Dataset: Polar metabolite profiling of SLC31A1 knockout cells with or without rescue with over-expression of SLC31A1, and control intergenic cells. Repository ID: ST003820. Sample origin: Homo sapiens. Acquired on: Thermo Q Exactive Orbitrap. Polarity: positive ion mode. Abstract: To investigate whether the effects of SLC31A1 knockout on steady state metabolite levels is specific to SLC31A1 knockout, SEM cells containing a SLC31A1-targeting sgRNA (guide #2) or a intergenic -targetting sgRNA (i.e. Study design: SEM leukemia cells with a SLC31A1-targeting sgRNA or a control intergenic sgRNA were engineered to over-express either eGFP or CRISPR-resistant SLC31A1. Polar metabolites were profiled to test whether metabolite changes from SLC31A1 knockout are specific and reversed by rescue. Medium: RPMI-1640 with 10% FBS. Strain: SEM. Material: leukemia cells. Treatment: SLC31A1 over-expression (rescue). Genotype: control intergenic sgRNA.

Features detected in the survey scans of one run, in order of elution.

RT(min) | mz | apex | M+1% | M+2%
10.93 | 712.152 | 2.7e5 | - | -
10.93 | 906.374 | 2.3e5 | - | -
10.93 | 280.066 | 2.2e5 | - | -
10.93 | 234.061 | 2.1e5 | - | -
10.93 | 244.067 | 2.0e5 | - | -
10.93 | 789.620 | 1.8e5 | - | -
10.93 | 306.082 | 1.7e5 | - | -
10.96 | 706.513 | 1.8e6 | - | -
10.96 | 823.596 | 1.3e6 | - | -
10.96 | 823.763 | 1.1e6 | - | -
10.96 | 705.797 | 1.0e6 | - | -
10.96 | 766.855 | 8.0e5 | - | -
10.96 | 766.701 | 7.9e5 | - | -
10.96 | 618.450 | 7.5e5 | - | -
10.96 | 766.777 | 6.7e5 | - | -
10.96 | 766.931 | 5.2e5 | - | -
10.96 | 830.425 | 5.0e5 | - | -
10.96 | 767.008 | 4.2e5 | - | -
10.96 | 746.099 | 4.0e5 | 24 | -
10.96 | 187.035 | 3.7e5 | - | -
10.96 | 184.066 | 3.3e5 | - | -
10.96 | 273.072 | 3.1e5 | - | -
10.96 | 988.113 | 3.0e5 | - | -
10.96 | 906.008 | 3.0e5 | - | -
10.96 | 360.140 | 2.3e5 | - | -
10.96 | 725.927 | 2.2e5 | - | -
10.96 | 262.139 | 1.8e5 | - | -
10.96 | 169.024 | 1.7e5 | - | -
10.99 | 617.823 | 2.4e6 | 70 | -
10.99 | 710.036 | 1.9e6 | 30 | 17
10.99 | 201.051 | 1.3e6 | - | -
10.99 | 627.949 | 1.1e6 | 25 | 16
10.99 | 238.056 | 8.9e5 | - | -
10.99 | 205.155 | 8.8e5 | - | -
10.99 | 447.068 | 5.6e5 | - | -
10.99 | 830.675 | 5.0e5 | - | -
10.99 | 324.059 | 3.9e5 | - | -
10.99 | 649.931 | 2.0e5 | - | -
10.99 | 285.093 | 1.8e5 | - | -
11.01 | 706.370 | 2.4e6 | - | -
11.01 | 706.656 | 9.9e5 | - | -
11.01 | 830.591 | 6.1e5 | - | -
11.01 | 618.575 | 5.6e5 | - | -
11.01 | 712.295 | 2.2e5 | - | -
11.01 | 212.103 | 1.8e5 | - | -
11.04 | 617.698 | 1.2e6 | 22 | -
11.04 | 766.546 | 5.4e5 | - | -
11.04 | 192.050 | 4.1e5 | - | -
11.04 | 601.952 | 2.5e5 | - | -
11.04 | 97.991 | 2.1e5 | - | -
11.04 | 124.041 | 2.0e5 | - | -
11.07 | 546.999 | 1.9e6 | 22 | 15
11.07 | 823.429 | 1.2e6 | 76 | -
11.07 | 551.953 | 1.2e6 | 30 | 15
11.07 | 346.124 | 7.2e5 | - | -
11.07 | 273.037 | 6.1e5 | - | -
11.07 | 830.508 | 5.9e5 | 52 | -
11.07 | 830.342 | 5.8e5 | - | -
11.07 | 567.970 | 5.3e5 | - | -
11.07 | 824.098 | 5.1e5 | - | -
11.07 | 711.937 | 4.8e5 | - | -
11.07 | 348.070 | 4.2e5 | - | -
11.07 | 525.030 | 4.2e5 | - | -
11.07 | 905.916 | 3.1e5 | - | -
11.07 | 586.977 | 3.0e5 | - | -
11.07 | 611.977 | 3.0e5 | - | -
11.07 | 534.000 | 2.8e5 | - | -
11.07 | 563.923 | 2.8e5 | - | -
11.07 | 553.061 | 2.2e5 | - | -
11.07 | 906.190 | 2.1e5 | - | -
11.07 | 545.959 | 1.9e5 | - | -
11.07 | 445.978 | 1.7e5 | - | -
11.07 | 202.017 | 1.7e5 | - | -
11.09 | 194.085 | 8.6e5 | - | -
11.09 | 139.018 | 4.8e5 | - | -
11.09 | 706.799 | 4.7e5 | - | -
11.09 | 906.099 | 2.8e5 | - | -
11.09 | 560.925 | 2.4e5 | - | -
11.09 | 720.224 | 1.8e5 | - | -
11.09 | 708.368 | 1.8e5 | - | -
11.12 | 823.262 | 3.8e5 | 67 | -
11.12 | 233.077 | 3.1e5 | - | -
11.12 | 767.086 | 2.8e5 | - | -
11.12 | 905.826 | 2.1e5 | - | -
11.12 | 708.653 | 1.9e5 | - | -
11.15 | 737.995 | 8.5e5 | 23 | 22
11.15 | 141.085 | 8.4e5 | - | -
11.15 | 281.099 | 6.0e5 | - | -
11.15 | 261.072 | 5.6e5 | - | -
11.15 | 830.759 | 4.1e5 | - | -
11.15 | 308.098 | 3.0e5 | - | -
11.15 | 513.096 | 2.8e5 | - | -
11.15 | 198.112 | 2.3e5 | - | -
11.15 | 212.084 | 2.0e5 | - | -
11.15 | 708.796 | 1.9e5 | - | -
11.15 | 720.367 | 1.8e5 | - | -
11.15 | 620.073 | 1.8e5 | - | -
11.15 | 214.034 | 1.7e5 | - | -
11.17 | 584.089 | 2.5e6 | 17 | 6
11.17 | 288.082 | 4.1e5 | - | -
11.17 | 217.045 | 2.6e5 | - | -
11.17 | 184.065 | 2.3e5 | - | -
11.17 | 270.083 | 1.9e5 | - | -
11.20 | 708.512 | 2.9e5 | - | -
11.20 | 259.056 | 2.8e5 | - | -
11.20 | 314.108 | 2.6e5 | - | -
11.20 | 279.082 | 2.0e5 | - | -
11.23 | 210.061 | 1.7e6 | - | -
11.23 | 759.976 | 2.4e5 | - | -
11.23 | 97.028 | 2.1e5 | - | -
11.23 | 176.038 | 2.1e5 | - | -
11.25 | 589.045 | 7.4e5 | 17 | -
11.25 | 266.088 | 5.9e5 | - | -
11.25 | 567.062 | 3.2e5 | - | -
11.25 | 426.991 | 2.9e5 | - | -
11.25 | 342.139 | 2.8e5 | - | -
11.25 | 708.224 | 2.2e5 | - | -
11.25 | 305.061 | 2.1e5 | - | -
11.25 | 720.510 | 2.1e5 | - | -
11.25 | 252.071 | 2.0e5 | - | -
11.28 | 398.069 | 1.0e6 | - | -
11.28 | 236.076 | 9.9e5 | - | -
11.28 | 336.023 | 8.3e5 | - | -
11.28 | 191.066 | 7.8e5 | - | -
11.28 | 366.096 | 7.2e5 | - | -
11.28 | 206.066 | 6.2e5 | - | -
11.28 | 319.064 | 4.6e5 | - | -
11.28 | 369.100 | 3.6e5 | - | -
11.28 | 344.109 | 3.6e5 | - | -
11.28 | 231.011 | 2.5e5 | - | -
11.28 | 140.126 | 2.5e5 | - | -
11.28 | 282.083 | 2.2e5 | - | -
11.28 | 611.027 | 2.2e5 | - | -
11.28 | 100.039 | 2.1e5 | - | -
11.28 | 141.079 | 1.7e5 | - | -
11.31 | 175.144 | 1.5e6 | - | -
11.31 | 231.061 | 1.2e6 | 10 | -
11.31 | 319.113 | 9.9e5 | 12 | -
11.31 | 140.143 | 2.0e5 | - | -
11.31 | 254.175 | 1.9e5 | - | -
11.33 | 744.083 | 6.9e5 | 27 | -
11.33 | 252.993 | 6.6e5 | - | -
11.33 | 223.046 | 3.0e5 | - | -
11.36 | 621.570 | 1.6e6 | - | -
11.36 | 161.128 | 1.2e6 | - | -
11.36 | 144.102 | 7.1e5 | - | -
11.36 | 303.047 | 5.3e5 | - | -
11.36 | 158.173 | 5.0e5 | - | -
11.36 | 247.056 | 3.7e5 | - | -
11.36 | 90.091 | 3.4e5 | - | -
11.36 | 172.060 | 2.9e5 | - | -
11.36 | 482.997 | 2.4e5 | - | -
11.36 | 78.881 | 2.2e5 | - | -
11.36 | 364.065 | 2.0e5 | - | -
11.36 | 341.096 | 2.0e5 | - | -
11.39 | 827.756 | 1.4e6 | - | -
11.39 | 621.194 | 1.2e6 | - | -
11.39 | 828.758 | 1.2e6 | - | -
11.39 | 993.707 | 7.7e5 | - | -
11.39 | 829.091 | 3.9e5 | - | -
11.39 | 712.007 | 3.2e5 | - | -
11.39 | 408.161 | 3.0e5 | - | -
11.39 | 143.118 | 2.6e5 | - | -
11.39 | 829.256 | 2.6e5 | 59 | -
11.39 | 317.061 | 2.6e5 | - | -
11.39 | 829.422 | 2.2e5 | - | -
11.39 | 158.045 | 2.0e5 | - | -
11.39 | 711.220 | 1.8e5 | - | -
11.41 | 177.050 | 1.0e6 | - | -
11.41 | 199.032 | 9.8e5 | - | -
11.41 | 134.045 | 8.4e5 | - | -
11.41 | 217.129 | 3.1e5 | - | -
11.41 | 993.106 | 2.0e5 | - | -
11.41 | 150.998 | 1.8e5 | - | -
11.41 | 994.308 | 1.8e5 | - | -
11.44 | 343.054 | 2.1e6 | 15 | 7
11.44 | 287.087 | 4.4e5 | - | -
11.44 | 631.171 | 4.0e5 | - | -
11.44 | 177.102 | 4.0e5 | - | -
11.44 | 436.193 | 2.8e5 | - | -
11.44 | 88.039 | 2.2e5 | - | -
11.47 | 709.649 | 2.2e6 | 40 | -
11.47 | 621.444 | 1.8e6 | - | -
11.47 | 621.319 | 1.5e6 | - | -
11.47 | 427.095 | 1.1e6 | 21 | -
11.47 | 375.115 | 1.1e6 | 12 | -
11.47 | 347.072 | 3.9e5 | - | -
11.47 | 831.755 | 2.9e5 | - | -
11.47 | 434.106 | 1.8e5 | - | -
11.49 | 828.591 | 2.3e6 | 9 | -
11.49 | 431.102 | 2.2e6 | 12 | 8
11.49 | 710.508 | 1.7e6 | - | -
11.49 | 484.277 | 1.6e6 | 21 | -
11.49 | 621.695 | 9.6e5 | - | -
11.49 | 993.507 | 7.9e5 | - | -
11.49 | 828.925 | 7.0e5 | - | -
11.49 | 152.047 | 6.5e5 | - | -
11.49 | 143.154 | 6.2e5 | - | -
11.49 | 993.908 | 6.0e5 | - | -
11.49 | 621.069 | 5.5e5 | - | -
